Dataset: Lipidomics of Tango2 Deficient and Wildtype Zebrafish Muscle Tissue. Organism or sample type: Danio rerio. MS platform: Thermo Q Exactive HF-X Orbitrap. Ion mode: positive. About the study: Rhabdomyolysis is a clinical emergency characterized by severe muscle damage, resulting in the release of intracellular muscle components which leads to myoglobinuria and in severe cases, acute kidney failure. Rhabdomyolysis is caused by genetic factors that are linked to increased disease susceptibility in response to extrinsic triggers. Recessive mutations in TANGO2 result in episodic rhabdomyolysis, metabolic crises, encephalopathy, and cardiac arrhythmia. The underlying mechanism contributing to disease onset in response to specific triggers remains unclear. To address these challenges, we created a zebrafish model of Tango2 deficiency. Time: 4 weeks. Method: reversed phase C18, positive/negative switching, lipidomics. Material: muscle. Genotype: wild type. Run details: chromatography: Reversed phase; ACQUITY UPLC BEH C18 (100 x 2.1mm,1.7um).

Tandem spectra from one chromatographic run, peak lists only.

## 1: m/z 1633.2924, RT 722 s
(125.0002, 35)
(184.0736, 999)
(185.0771, 63)
(198.0894, 19)
(816.6481, 36)
(817.6517, 33)

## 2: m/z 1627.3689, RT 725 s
(125.0001, 38)
(184.0736, 999)
(185.0773, 53)

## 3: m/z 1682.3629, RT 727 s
(125.0001, 35)
(184.0737, 999)
(185.0770, 47)
(198.0894, 13)
(215.0327, 13)
(215.0533, 13)
(868.6755, 16)
(869.6905, 16)

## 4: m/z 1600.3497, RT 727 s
(125.0002, 36)
(184.0736, 999)

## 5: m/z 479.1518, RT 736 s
(97.0113, 999)
(215.5645, 19)
(479.1527, 76)

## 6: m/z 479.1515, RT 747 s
(97.0112, 999)
(215.5517, 13)
(479.1518, 79)

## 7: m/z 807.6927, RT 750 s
(60.0814, 13)
(60.9382, 17)
(67.0548, 10)
(81.0706, 15)
(86.0971, 146)
(95.0863, 14)
(124.9997, 27)
(184.0737, 999)
(185.0771, 119)
(264.2691, 112)
(265.2724, 65)
(278.2850, 34)
(279.2873, 18)
(378.3752, 17)
(594.6144, 60)
(600.6065, 25)
(618.6206, 11)
(624.6276, 253)
(748.6185, 171)
(807.6907, 62)

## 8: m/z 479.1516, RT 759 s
(97.0112, 999)
(214.9650, 17)
(214.9855, 14)
(479.1519, 82)

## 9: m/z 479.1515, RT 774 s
(97.0112, 999)
(215.5617, 19)
(479.1508, 70)

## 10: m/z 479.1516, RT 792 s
(97.0112, 999)
(215.5650, 16)
(479.1518, 69)

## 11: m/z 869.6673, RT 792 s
(60.9380, 15)
(67.0549, 17)
(69.0706, 11)
(81.0705, 22)
(86.0971, 58)
(93.0703, 16)
(95.0860, 30)
(107.0862, 10)
(109.1016, 12)
(119.0857, 12)
(121.1015, 13)
(123.1171, 12)
(125.0002, 30)
(161.1328, 11)
(184.0737, 999)
(301.6813, 11)
(571.4702, 13)
(591.4361, 24)
(593.4526, 24)
(615.4385, 18)
(869.6627, 152)

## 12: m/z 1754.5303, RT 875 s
(121.1015, 152)
(123.1171, 72)
(135.1170, 145)
(147.1169, 40)
(149.1328, 84)
(261.2218, 170)
(263.2387, 41)
(265.2529, 105)
(317.2486, 51)
(339.2908, 75)
(573.4886, 266)
(574.4921, 124)
(575.5045, 189)
(576.5081, 72)
(577.5198, 249)
(578.5225, 128)
(599.5044, 999)
(600.5078, 510)
(601.5198, 165)
(602.5233, 92)
(603.5353, 315)
(604.5388, 159)

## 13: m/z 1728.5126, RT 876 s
(121.1017, 211)
(123.1173, 114)
(133.1016, 79)
(135.1171, 218)
(149.1329, 125)
(239.2372, 86)
(261.2218, 308)
(265.2527, 134)
(313.2743, 79)
(317.2478, 86)
(551.5051, 115)
(573.4883, 826)
(574.4925, 395)
(575.5041, 213)
(576.5064, 114)
(577.5201, 728)
(578.5227, 354)
(599.5043, 999)
(600.5075, 478)
(601.5173, 89)
(603.5367, 170)
(604.5393, 78)

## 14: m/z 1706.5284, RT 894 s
(121.1013, 119)
(123.1170, 120)
(135.1169, 95)
(137.1328, 54)
(149.1326, 61)
(239.2370, 93)
(263.2387, 75)
(265.2530, 113)
(313.2745, 57)
(549.4880, 337)
(550.4921, 171)
(551.5056, 227)
(552.5056, 98)
(575.5045, 999)
(576.5076, 503)
(577.5199, 664)
(578.5236, 359)
(601.5197, 623)
(602.5245, 290)
(603.5354, 209)
(604.5385, 125)
(711.7368, 46)

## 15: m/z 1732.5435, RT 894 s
(121.1014, 168)
(123.1172, 114)
(135.1167, 153)
(137.1324, 74)
(149.1326, 68)
(163.1482, 55)
(239.2365, 56)
(247.2418, 64)
(263.2373, 80)
(265.2522, 126)
(549.4884, 99)
(550.4918, 54)
(551.5041, 62)
(575.5043, 941)
(576.5077, 494)
(577.5201, 685)
(578.5231, 329)
(601.5200, 999)
(602.5237, 543)
(603.5354, 383)
(604.5388, 164)
(711.7862, 70)

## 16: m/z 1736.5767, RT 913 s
(121.1016, 54)
(123.1173, 53)
(135.1170, 61)
(137.1331, 30)
(149.1328, 39)
(163.1477, 20)
(239.2379, 31)
(247.2434, 51)
(265.2531, 110)
(266.2560, 20)
(313.2722, 17)
(339.2874, 30)
(551.5057, 85)
(552.5067, 28)
(575.5056, 31)
(577.5200, 999)
(578.5230, 485)
(578.6265, 21)
(603.5359, 793)
(604.5396, 396)
(605.5523, 37)
(712.6631, 37)

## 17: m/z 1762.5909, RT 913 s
(121.1016, 69)
(123.1173, 29)
(135.1172, 65)
(149.1329, 29)
(163.1483, 21)
(165.1642, 16)
(239.2370, 13)
(247.2427, 40)
(265.2530, 117)
(266.2556, 16)
(339.2903, 31)
(575.5032, 26)
(577.5204, 445)
(578.5241, 222)
(603.5358, 999)
(604.5394, 513)
(605.5492, 22)
(712.7179, 38)

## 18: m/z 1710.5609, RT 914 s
(121.1015, 52)
(123.1171, 46)
(135.1170, 45)
(137.1327, 25)
(149.1327, 21)
(239.2375, 64)
(247.2427, 26)
(265.2531, 76)
(301.6860, 18)
(313.2735, 20)
(339.2896, 18)
(549.4869, 35)
(551.5044, 259)
(552.5080, 120)
(575.5096, 28)
(577.5198, 999)
(578.5235, 536)
(579.5358, 24)
(603.5354, 324)
(604.5389, 177)
(605.5506, 35)
(606.5568, 21)

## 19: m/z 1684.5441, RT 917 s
(121.1017, 43)
(123.1172, 54)
(135.1167, 29)
(149.1331, 20)
(151.1478, 18)
(239.2374, 87)
(247.2420, 20)
(265.2534, 61)
(313.2724, 29)
(549.4876, 64)
(550.4918, 35)
(551.5045, 628)
(552.5076, 299)
(577.5201, 999)
(578.5235, 532)
(579.5349, 45)
(580.5318, 25)
(603.5380, 89)
(604.5386, 53)
(605.5492, 21)
(606.5548, 18)
(711.9540, 19)

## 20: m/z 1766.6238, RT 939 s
(123.1171, 64)
(135.1171, 75)
(137.1324, 33)
(149.1328, 34)
(151.1482, 24)
(215.0752, 20)
(239.2370, 36)
(247.2423, 38)
(265.2528, 99)
(267.2687, 36)
(339.2900, 22)
(551.5044, 44)
(577.5199, 365)
(578.5231, 184)
(579.5356, 302)
(580.5389, 138)
(603.5359, 330)
(604.5389, 170)
(605.5512, 999)
(606.5546, 508)
(631.5668, 81)
(632.5709, 42)

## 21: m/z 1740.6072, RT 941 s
(121.1015, 49)
(123.1171, 78)
(135.1173, 55)
(137.1330, 44)
(214.9636, 68)
(214.9841, 94)
(215.0051, 50)
(239.2377, 69)
(265.2523, 77)
(267.2688, 35)
(313.2725, 38)
(551.5031, 145)
(552.5071, 71)
(577.5197, 841)
(578.5241, 366)
(579.5354, 901)
(580.5388, 442)
(603.5382, 117)
(604.5413, 65)
(605.5514, 999)
(606.5549, 499)
(711.8701, 35)

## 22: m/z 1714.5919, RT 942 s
(121.1013, 22)
(123.1175, 68)
(135.1172, 27)
(137.1327, 36)
(239.2364, 82)
(247.2399, 16)
(265.2534, 44)
(267.2690, 38)
(301.6306, 33)
(313.2778, 17)
(341.3075, 17)
(551.5040, 394)
(552.5071, 177)
(577.4149, 20)
(577.5197, 474)
(578.5234, 243)
(579.5356, 999)
(580.5394, 550)
(605.5515, 391)
(606.5555, 207)
(607.5604, 25)
(712.5118, 17)

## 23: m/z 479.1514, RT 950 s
(97.0112, 999)
(215.5695, 26)
(479.1518, 71)

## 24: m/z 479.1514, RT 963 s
(97.0112, 999)
(215.5815, 10)
(479.1514, 74)

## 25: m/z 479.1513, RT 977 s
(97.0112, 999)
(215.5745, 12)
(479.1520, 76)

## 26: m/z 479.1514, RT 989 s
(97.0112, 999)
(215.2118, 16)
(215.2323, 12)
(479.1513, 82)

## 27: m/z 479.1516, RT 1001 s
(97.0112, 999)
(215.1196, 16)
(215.1414, 17)
(479.1515, 78)

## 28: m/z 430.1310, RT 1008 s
(97.0112, 999)
(165.0915, 15)
(214.9524, 13)
(214.9762, 37)
(430.1314, 59)

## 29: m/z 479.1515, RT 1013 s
(97.0112, 999)
(215.2198, 16)
(479.1519, 81)

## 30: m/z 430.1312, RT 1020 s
(97.0112, 999)
(214.9545, 16)
(214.9790, 27)
(430.1319, 61)

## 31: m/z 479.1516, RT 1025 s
(97.0112, 999)
(215.2109, 19)
(215.2329, 15)
(479.1522, 77)

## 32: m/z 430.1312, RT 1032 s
(97.0112, 999)
(215.1311, 30)
(430.1305, 59)

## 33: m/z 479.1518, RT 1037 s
(97.0113, 999)
(215.1193, 19)
(215.1409, 14)
(479.1526, 79)

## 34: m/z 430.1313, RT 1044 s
(97.0112, 999)
(430.1309, 63)

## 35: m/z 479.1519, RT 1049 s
(97.0112, 999)
(215.1238, 25)
(215.1471, 11)
(479.1520, 84)

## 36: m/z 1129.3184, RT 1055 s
(91.0580, 347)
(149.0449, 376)
(167.0557, 544)
(221.0844, 320)
(225.0432, 582)
(226.0439, 128)
(239.0953, 897)
(240.0964, 188)
(281.0508, 161)
(285.0100, 346)
(286.0111, 118)
(299.0620, 999)
(300.0627, 304)
(344.9768, 170)
(355.0702, 776)
(356.0704, 315)
(359.0290, 715)
(360.0285, 313)
(415.0361, 162)
(418.9959, 137)
(429.0873, 215)
(430.0877, 154)

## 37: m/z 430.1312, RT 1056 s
(97.0112, 999)
(215.1206, 11)
(215.1465, 28)
(430.1314, 60)

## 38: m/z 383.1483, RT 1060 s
(57.0706, 6)
(81.0704, 12)
(100.1124, 6)
(210.0903, 11)
(301.6812, 9)
(323.1310, 7)
(327.0785, 7)
(343.1357, 271)
(363.1418, 138)
(383.1482, 999)

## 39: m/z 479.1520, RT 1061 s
(97.0113, 999)
(215.1174, 29)
(215.1421, 16)
(479.1522, 81)

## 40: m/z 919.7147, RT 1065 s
(67.0547, 536)
(69.0702, 350)
(74.0607, 464)
(79.0550, 432)
(81.0704, 999)
(83.0859, 638)
(93.0702, 803)
(95.0858, 931)
(97.1018, 504)
(107.0858, 304)
(109.1013, 638)
(119.0858, 321)
(121.1012, 515)
(123.1171, 493)
(135.1175, 522)
(158.9292, 281)
(184.0738, 376)
(258.0291, 287)
(381.3909, 315)

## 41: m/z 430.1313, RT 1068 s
(97.0112, 999)
(215.1273, 25)
(430.1315, 59)

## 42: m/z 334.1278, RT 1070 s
(274.1096, 34)
(294.1152, 999)
(314.1214, 734)
(334.1277, 348)

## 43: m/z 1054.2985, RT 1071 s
(73.0475, 425)
(91.0580, 346)
(149.0451, 301)
(167.0557, 420)
(218.7665, 93)
(221.0849, 242)
(225.0430, 441)
(227.0221, 42)
(239.0951, 730)
(281.0515, 139)
(285.0094, 316)
(295.1047, 45)
(299.0620, 999)
(341.0174, 66)
(344.9769, 163)
(355.0701, 813)
(359.0287, 632)
(373.0813, 48)
(400.9865, 57)
(415.0371, 219)
(418.9972, 90)
(429.0900, 154)

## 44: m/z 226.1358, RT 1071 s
(184.0896, 6)
(208.1243, 9)
(226.1358, 999)

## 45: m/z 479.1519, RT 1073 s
(97.0112, 999)
(216.3309, 26)
(479.1519, 65)

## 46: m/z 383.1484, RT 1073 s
(60.9413, 5)
(81.0705, 13)
(109.1016, 5)
(210.0901, 10)
(327.0785, 7)
(343.1356, 280)
(363.1419, 137)
(383.1482, 999)

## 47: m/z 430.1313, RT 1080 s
(97.0112, 999)
(430.1310, 60)

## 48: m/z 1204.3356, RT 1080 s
(91.0580, 292)
(149.0451, 325)
(167.0557, 643)
(221.0849, 327)
(225.0434, 614)
(239.0952, 822)
(240.0959, 181)
(281.0522, 157)
(285.0099, 290)
(299.0622, 999)
(300.0623, 315)
(301.0597, 205)
(344.9773, 139)
(355.0705, 624)
(356.0720, 189)
(357.0689, 190)
(359.0286, 709)
(360.0287, 281)
(361.0282, 176)
(415.0357, 127)
(429.0910, 155)
(430.0906, 120)

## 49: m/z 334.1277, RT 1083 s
(274.1097, 35)
(294.1151, 999)
(314.1213, 779)
(334.1276, 383)

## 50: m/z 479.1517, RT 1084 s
(97.0112, 999)
(216.3313, 25)
(479.1516, 74)

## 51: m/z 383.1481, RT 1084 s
(60.9392, 7)
(81.0707, 11)
(210.0906, 11)
(323.1285, 5)
(343.1357, 293)
(360.0277, 5)
(363.1420, 146)
(383.1483, 999)

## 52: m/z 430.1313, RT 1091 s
(97.0112, 999)
(430.1323, 58)

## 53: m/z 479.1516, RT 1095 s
(97.0112, 999)
(479.1520, 74)

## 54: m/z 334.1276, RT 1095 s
(274.1084, 36)
(294.1151, 999)
(314.1213, 724)
(334.1275, 339)

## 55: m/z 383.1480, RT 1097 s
(81.0706, 12)
(210.0904, 15)
(301.6803, 6)
(323.1295, 6)
(343.1357, 317)
(360.0296, 6)
(363.1420, 152)
(383.1482, 999)

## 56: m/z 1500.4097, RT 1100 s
(149.0448, 250)
(167.0558, 487)
(184.0741, 132)
(221.0853, 223)
(225.0432, 609)
(226.0446, 116)
(239.0956, 888)
(240.0964, 157)
(281.0523, 112)
(285.0101, 261)
(299.0622, 999)
(300.0625, 222)
(301.0600, 123)
(344.9764, 150)
(355.0704, 538)
(356.0711, 171)
(359.0285, 513)
(360.0301, 154)
(361.0274, 111)
(415.0397, 127)
(429.0889, 146)
(709.9943, 175)

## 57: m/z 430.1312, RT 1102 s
(97.0112, 999)
(430.1307, 58)

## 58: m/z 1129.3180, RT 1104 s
(91.0580, 378)
(149.0451, 386)
(167.0556, 547)
(221.0847, 295)
(225.0432, 620)
(226.0434, 131)
(239.0952, 879)
(240.0958, 240)
(281.0515, 153)
(285.0097, 425)
(299.0622, 999)
(300.0632, 303)
(341.0193, 117)
(344.9767, 153)
(355.0699, 768)
(356.0708, 355)
(359.0290, 798)
(360.0281, 339)
(415.0365, 150)
(418.9952, 132)
(429.0893, 212)
(430.0904, 164)

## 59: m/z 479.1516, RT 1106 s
(97.0112, 999)
(479.1519, 74)

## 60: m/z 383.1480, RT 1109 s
(81.0705, 13)
(210.0898, 12)
(216.8538, 11)
(216.8808, 12)
(323.1291, 6)
(343.1356, 290)
(360.0288, 5)
(363.1419, 148)
(383.1481, 999)

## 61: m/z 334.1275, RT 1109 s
(274.1082, 35)
(294.1151, 999)
(314.1213, 769)
(334.1276, 353)

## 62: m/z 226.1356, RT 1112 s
(151.0883, 6)
(208.1248, 9)
(226.1358, 999)

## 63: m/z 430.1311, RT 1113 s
(97.0112, 999)
(216.5454, 22)
(430.1315, 59)
